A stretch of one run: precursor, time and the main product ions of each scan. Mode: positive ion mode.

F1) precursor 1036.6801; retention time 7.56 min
86.101 361
185.169 40
199.187 109
201.132 75
223.177 44
227.184 137
328.197 167
352.223 512
353.228 88
437.315 176
438.320 44
441.285 166
465.310 999
466.313 193
550.399 38
578.397 181
579.398 52
685.471 87

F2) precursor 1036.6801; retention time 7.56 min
86.101 335
185.174 61
199.188 76
201.128 54
223.175 68
227.183 195
324.225 60
328.199 132
352.222 813
353.226 87
437.310 161
438.319 62
441.284 217
465.310 999
466.315 225
578.395 213
579.403 60
685.464 74

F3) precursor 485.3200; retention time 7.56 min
83.092 345
91.059 749
95.091 404
102.055 844
131.096 380
132.056 345
143.097 428
183.123 488
197.140 357
231.236 488
233.132 345
251.027 357
310.314 464
365.149 749
415.995 404
418.834 999
439.320 606
444.241 357

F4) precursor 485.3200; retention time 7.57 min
89.067 235
124.102 333
129.104 999
135.047 276
135.120 227
142.946 227
195.122 268
259.188 447
298.286 244
319.237 227
331.085 268
372.290 617
400.021 284
402.002 268
409.826 300
443.982 585
444.116 292
449.156 268

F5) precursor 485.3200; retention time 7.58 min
91.056 202
99.046 268
105.073 300
131.098 999
136.117 209
142.096 189
161.037 189
161.140 215
180.108 189
186.150 281
308.194 202
348.032 215
348.058 327
372.942 340
399.006 320
400.015 189
441.319 320
443.223 215

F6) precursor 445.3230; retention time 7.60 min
93.074 999
95.090 475
105.075 917
119.091 932
129.076 538
131.092 953
133.109 513
141.078 454
143.090 791
145.107 841
155.093 429
157.108 850
171.127 719
181.108 461
183.125 655
185.136 444
195.123 595
211.159 490

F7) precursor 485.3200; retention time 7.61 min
91.059 730
105.076 752
138.092 290
147.088 398
175.156 290
199.157 483
201.164 999
207.077 301
223.120 290
229.982 290
238.163 290
245.168 290
290.177 333
292.969 473
334.033 634
341.002 784
380.127 301
441.321 870

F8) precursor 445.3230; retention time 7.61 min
91.058 999
93.075 674
95.090 481
105.074 884
107.088 438
119.090 487
121.107 356
131.090 673
133.107 456
143.092 781
145.105 998
155.092 389
157.108 500
169.107 419
171.125 360
183.124 391
185.141 446
197.140 415

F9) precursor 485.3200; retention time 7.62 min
77.042 325
86.072 301
141.060 373
143.100 373
149.111 313
169.110 409
173.141 337
175.084 999
177.050 770
224.132 289
291.197 409
343.249 325
347.933 349
349.217 457
356.875 433
364.168 409
378.068 470
467.305 554

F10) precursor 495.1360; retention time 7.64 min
220.985 24
251.955 43
252.964 72
291.978 62
292.983 291
293.989 134
294.992 29
295.992 22
305.993 234
306.997 52
320.006 63
334.027 135
335.028 27
348.042 66
390.088 999
391.093 151
392.083 114
431.111 27

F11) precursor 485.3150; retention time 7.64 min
67.059 548
92.059 490
108.046 509
145.095 509
152.078 490
161.095 509
163.026 999
195.150 764
211.152 705
233.146 529
276.130 529
289.165 509
293.990 744
303.223 548
307.186 646
327.906 764
365.291 666
407.786 588

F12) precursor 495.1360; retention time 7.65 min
169.975 44
250.949 32
251.958 49
252.949 25
252.972 29
291.978 65
292.985 245
293.990 117
294.988 39
305.991 230
307.977 49
320.007 101
334.022 173
335.025 34
348.039 123
390.087 999
391.092 183
392.088 127

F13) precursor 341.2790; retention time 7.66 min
105.077 40
106.079 55
121.106 64
131.100 72
145.103 48
147.097 43
147.113 47
158.107 212
159.101 50
159.115 69
160.107 82
164.125 40
168.218 58
175.142 90
196.173 47
228.081 45
282.282 47
341.276 999

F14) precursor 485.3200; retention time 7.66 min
77.041 302
91.057 218
107.079 285
123.087 218
157.103 554
161.065 218
186.106 227
194.080 302
220.113 218
248.917 227
263.143 529
269.103 428
277.900 999
291.178 227
292.217 294
303.011 277
334.023 227
390.094 470

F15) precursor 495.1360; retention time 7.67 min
169.982 37
220.992 27
250.949 36
252.963 74
268.123 25
291.979 90
292.984 217
293.990 101
305.991 325
318.118 32
320.007 50
321.016 28
334.023 134
335.042 25
348.043 103
390.089 999
391.090 166
392.085 130

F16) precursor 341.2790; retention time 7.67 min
69.073 88
71.053 58
79.057 124
93.075 69
98.988 85
104.054 193
107.063 63
109.108 49
123.102 49
161.116 95
172.121 54
173.998 73
197.158 49
273.025 51
286.940 107
305.986 52
318.848 47
341.275 999

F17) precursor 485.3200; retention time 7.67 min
83.092 256
111.086 460
117.073 539
159.114 460
167.088 442
181.098 557
183.126 778
193.110 274
209.114 362
275.788 999
291.984 265
294.120 336
327.913 513
376.106 645
427.045 345
442.350 300
443.209 521
482.963 336

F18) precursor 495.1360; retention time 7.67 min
169.982 25
251.956 44
252.964 96
291.979 71
292.985 231
293.987 103
294.984 40
305.991 237
306.995 39
320.008 41
322.008 26
334.025 150
335.026 42
336.023 26
348.039 81
390.089 999
391.089 171
392.088 159

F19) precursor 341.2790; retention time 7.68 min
119.085 178
129.079 102
145.071 113
145.118 113
157.108 115
159.104 336
160.115 223
169.105 117
174.129 104
176.081 124
184.086 65
190.143 102
194.919 89
208.094 67
215.035 97
296.305 72
326.104 76
341.276 999

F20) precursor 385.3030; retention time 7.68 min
91.058 182
95.021 151
95.096 151
97.108 169
115.054 176
135.981 151
150.030 194
180.081 999
205.109 380
219.129 163
223.133 315
247.146 200
269.848 266
270.855 260
287.861 424
289.855 212
293.989 363
347.801 169

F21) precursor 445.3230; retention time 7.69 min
91.059 606
93.073 744
95.091 457
105.075 927
117.076 379
119.090 708
131.093 645
143.092 417
145.107 999
157.107 503
159.121 489
169.109 428
171.125 342
181.108 378
183.126 597
185.138 398
195.125 397
211.157 330

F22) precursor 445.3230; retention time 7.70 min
91.060 666
93.074 810
95.091 340
105.074 999
107.090 503
117.074 370
119.090 744
129.073 450
131.092 671
143.091 531
145.107 646
155.092 389
159.124 405
169.107 377
171.124 397
183.121 348
209.140 347
221.138 349

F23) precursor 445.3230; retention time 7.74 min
91.060 654
93.074 614
95.089 385
105.075 999
107.091 304
119.090 462
131.090 439
143.093 606
145.107 535
156.094 312
157.109 325
159.124 348
169.110 327
183.122 574
185.141 372
197.140 322
209.145 373
223.155 317

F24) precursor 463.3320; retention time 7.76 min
91.059 611
93.075 392
95.089 327
105.074 853
107.090 606
119.091 487
121.105 366
131.090 545
133.106 320
143.090 425
145.105 999
157.109 395
159.123 459
169.107 546
171.124 619
181.109 399
183.124 429
185.138 420

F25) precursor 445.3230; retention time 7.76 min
91.058 745
93.074 467
95.092 513
105.074 999
107.092 642
117.074 414
129.073 440
131.090 889
143.091 568
145.108 952
157.106 403
159.123 348
171.124 523
181.110 657
183.125 636
185.140 363
221.142 430
223.152 428

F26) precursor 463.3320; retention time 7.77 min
91.059 514
93.075 692
95.090 598
105.074 906
119.093 999
129.074 511
131.089 745
143.092 656
145.106 940
155.091 442
157.108 580
159.122 519
169.107 511
171.124 595
183.126 599
185.135 545
195.124 519
197.140 547

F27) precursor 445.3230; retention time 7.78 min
91.058 472
93.075 422
105.075 716
107.091 351
117.074 443
119.092 621
131.093 678
133.105 402
142.082 337
143.091 631
145.108 999
155.089 362
157.109 436
159.122 387
173.139 326
183.125 405
195.122 482
197.141 326

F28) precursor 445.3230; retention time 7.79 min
91.058 661
93.075 720
105.074 638
107.090 381
117.074 665
119.091 486
129.075 392
131.091 636
143.091 848
145.106 999
155.091 508
157.106 363
169.106 369
171.123 404
183.124 558
195.125 386
207.126 345
249.170 352

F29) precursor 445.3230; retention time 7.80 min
91.059 790
93.074 676
95.090 546
105.074 867
117.077 436
119.090 999
131.090 837
133.105 579
143.090 851
145.108 923
155.096 446
157.109 640
159.122 529
169.111 607
171.125 449
185.140 547
193.106 472
195.123 536

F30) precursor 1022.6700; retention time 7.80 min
86.100 846
199.189 503
201.132 342
227.185 596
229.126 306
245.193 338
328.197 703
338.209 541
342.210 375
356.218 437
395.280 268
441.284 530
451.296 999
452.299 328
469.302 489
564.383 329
582.390 252
685.468 404

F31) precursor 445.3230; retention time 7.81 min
91.059 784
95.090 441
105.074 999
107.090 348
119.089 508
131.092 493
133.106 392
143.094 408
145.108 862
157.108 412
159.125 288
169.110 441
171.121 349
181.109 298
183.123 366
193.106 320
195.124 296
211.155 304

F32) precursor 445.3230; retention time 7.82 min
91.058 636
93.075 457
105.075 999
107.091 375
119.091 487
129.076 475
131.091 740
133.106 372
143.090 515
145.107 709
147.120 584
155.091 492
157.106 453
159.124 412
169.110 423
183.124 734
185.143 521
195.122 455

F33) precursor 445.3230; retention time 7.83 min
91.059 890
93.074 474
95.089 350
105.074 999
107.090 443
117.073 497
119.091 397
129.075 445
131.092 633
143.090 420
145.106 856
159.122 426
169.107 271
171.124 264
183.121 285
185.140 340
193.108 293
211.156 365

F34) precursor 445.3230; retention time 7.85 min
81.075 285
91.059 505
93.076 478
95.090 358
105.074 999
107.091 559
119.090 494
131.092 601
133.107 340
143.090 391
145.106 528
155.091 340
157.104 376
159.124 284
169.106 434
195.123 402
197.142 513
209.138 276

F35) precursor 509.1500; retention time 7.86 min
86.101 51
209.165 33
250.949 31
252.966 57
291.972 47
292.982 155
293.989 101
294.986 43
305.992 188
307.995 38
320.012 29
334.027 157
348.041 92
390.088 999
391.089 198
392.085 178
445.129 57
463.144 29

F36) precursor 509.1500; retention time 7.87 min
86.100 20
251.959 24
252.961 22
291.970 37
292.984 154
293.987 95
294.984 38
305.992 234
307.000 39
307.991 42
320.007 62
334.025 71
348.040 54
390.088 999
391.089 157
392.091 90
393.091 35
445.136 42

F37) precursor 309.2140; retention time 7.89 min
105.074 83
120.095 49
121.069 33
131.091 85
156.097 52
181.182 37
191.083 44
203.096 46
203.875 66
209.881 999
210.884 168
225.897 42
227.891 281
231.083 33
233.092 35
250.908 69
251.905 47
269.917 70

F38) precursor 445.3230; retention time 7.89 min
91.059 526
93.075 611
105.075 821
117.071 435
119.091 527
131.090 499
133.108 391
143.090 572
145.106 999
155.092 473
157.105 479
169.109 385
171.125 496
181.108 425
183.122 415
195.125 508
197.138 451
209.144 493

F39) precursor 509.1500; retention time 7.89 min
169.978 47
250.949 26
251.952 26
252.962 62
291.972 78
292.984 176
293.990 81
294.979 24
305.992 170
307.979 31
320.006 34
334.024 112
335.027 21
348.039 61
390.088 999
391.090 158
392.087 83
445.130 27

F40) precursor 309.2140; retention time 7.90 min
97.084 44
135.051 47
140.989 34
143.090 47
145.105 47
159.112 57
168.102 43
192.879 81
209.140 49
209.879 999
210.882 73
210.890 82
210.902 115
227.892 325
228.900 67
245.906 77
250.917 210
251.914 34

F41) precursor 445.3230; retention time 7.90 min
91.058 797
93.075 681
95.091 392
105.074 999
107.090 541
117.078 419
129.076 355
131.090 587
133.100 381
143.090 480
145.106 862
157.109 599
169.106 374
181.105 358
183.122 568
185.139 407
195.123 385
209.138 359

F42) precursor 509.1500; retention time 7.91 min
250.949 18
251.957 28
252.967 51
291.975 59
292.983 172
293.989 89
294.987 48
305.992 212
306.996 22
320.009 74
334.023 149
335.027 21
348.040 104
390.089 999
391.089 234
392.083 93
408.099 35
445.129 28

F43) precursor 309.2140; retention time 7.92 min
82.078 26
85.090 31
105.075 37
128.066 29
152.070 74
153.081 27
169.103 57
182.106 28
194.996 27
209.883 999
210.884 139
211.879 71
227.893 214
235.914 29
240.237 66
243.103 27
245.902 57
286.939 27

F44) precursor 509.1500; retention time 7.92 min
169.980 22
252.960 34
291.977 59
292.984 170
293.988 85
294.988 33
305.993 146
306.998 18
320.009 54
334.023 95
335.025 16
348.041 80
349.041 18
390.089 999
391.092 201
392.087 114
445.134 37
463.141 20

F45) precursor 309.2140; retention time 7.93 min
91.059 52
135.124 33
142.074 34
144.094 33
150.978 49
153.073 26
155.092 23
170.111 26
192.882 64
209.880 999
210.880 135
227.890 299
228.891 40
245.895 39
245.911 40
248.171 52
250.917 51
269.921 33

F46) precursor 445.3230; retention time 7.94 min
91.059 833
93.074 612
95.090 357
105.074 999
107.091 425
119.091 519
131.091 563
135.124 324
143.092 376
145.106 998
157.107 531
159.123 370
169.108 390
183.122 328
195.125 343
197.139 316
209.139 413
237.171 440

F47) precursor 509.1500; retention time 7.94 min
250.952 26
252.960 45
291.975 82
292.983 209
293.990 74
294.983 25
305.993 159
306.988 27
307.990 23
320.010 52
334.026 117
335.030 19
348.042 76
390.088 999
391.091 180
392.088 108
408.101 24
445.134 42

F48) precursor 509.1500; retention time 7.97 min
86.102 38
201.133 22
250.951 33
251.957 26
252.964 51
291.975 66
292.983 156
293.993 66
294.987 33
305.992 153
306.992 39
320.008 41
334.024 108
348.039 85
390.089 999
391.090 169
392.085 108
445.130 42

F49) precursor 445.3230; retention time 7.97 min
91.057 417
93.074 750
95.089 362
105.075 999
119.092 585
129.076 294
131.091 506
133.104 328
143.091 754
145.107 484
155.090 288
157.107 425
159.124 269
169.107 329
181.108 339
183.119 459
197.140 376
219.122 283

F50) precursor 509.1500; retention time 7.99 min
86.100 63
201.131 29
250.950 31
251.958 36
252.962 28
291.977 79
292.983 175
293.991 66
294.983 37
305.991 151
320.004 71
334.022 110
335.025 27
348.040 110
390.089 999
391.093 194
392.089 78
445.132 30

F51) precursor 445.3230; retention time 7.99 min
91.057 589
93.074 346
105.073 999
109.106 244
117.075 344
119.090 481
129.073 380
131.090 543
133.110 312
143.091 912
145.107 636
155.089 366
157.108 237
159.123 321
169.106 374
183.121 520
195.125 377
197.140 276

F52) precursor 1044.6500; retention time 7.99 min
438.035 8
481.275 19
541.817 8
594.365 14
657.434 14
707.448 69
708.456 11
709.466 10
728.466 26
729.479 12
800.463 44
801.455 22
818.474 15
819.468 19
931.560 48
932.562 13
972.658 10
1044.648 999

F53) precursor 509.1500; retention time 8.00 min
86.101 29
202.133 19
250.946 34
252.966 59
291.975 65
292.983 167
293.992 73
294.977 25
305.996 206
306.997 43
320.008 55
334.026 112
348.035 38
349.043 29
390.089 999
391.088 196
392.085 105
408.096 21

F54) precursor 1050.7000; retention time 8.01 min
86.102 267
199.186 243
201.127 150
227.182 434
229.124 274
236.209 115
245.193 123
328.205 221
338.243 487
342.215 327
366.239 999
367.239 328
441.286 350
442.285 152
455.308 149
479.320 815
592.406 265
685.483 159

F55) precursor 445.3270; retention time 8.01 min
91.058 576
93.074 465
95.091 346
105.075 999
107.091 462
119.091 418
128.067 267
129.075 345
131.090 684
133.106 332
143.091 496
145.106 654
157.108 278
169.106 353
181.109 314
183.125 372
197.141 587
209.141 541

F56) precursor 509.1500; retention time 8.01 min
86.100 21
209.157 22
252.963 53
291.977 62
292.980 202
293.989 53
294.988 49
305.990 210
306.996 31
320.008 38
334.023 143
334.293 28
348.038 141
390.089 999
391.090 106
392.085 87
445.129 59
469.046 25

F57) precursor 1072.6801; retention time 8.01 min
198.129 11
391.280 9
463.268 11
481.283 13
485.351 11
594.365 18
595.382 19
707.448 45
708.448 23
756.504 28
828.491 48
829.505 21
846.509 22
959.577 28
959.631 12
960.593 17
1000.699 9
1072.680 999

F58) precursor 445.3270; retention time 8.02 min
91.059 620
93.075 602
105.075 999
119.090 574
131.092 785
133.107 505
143.091 375
145.108 887
155.091 361
157.107 374
169.107 593
183.122 421
185.138 341
195.125 315
197.138 276
209.140 350
211.156 315
221.136 288

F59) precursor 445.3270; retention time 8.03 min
79.058 366
91.058 766
93.074 514
105.075 999
117.075 544
119.090 529
129.075 417
131.091 788
133.107 409
143.089 544
145.107 719
155.091 588
157.108 401
159.121 357
169.106 456
171.124 481
183.123 471
195.122 445

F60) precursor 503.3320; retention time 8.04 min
86.099 140
102.058 69
122.107 231
144.064 124
145.107 88
180.145 72
201.130 189
224.119 72
310.195 71
310.248 79
441.309 165
441.335 105
442.325 83
459.338 165
460.340 144
485.325 167
486.328 71
503.331 999
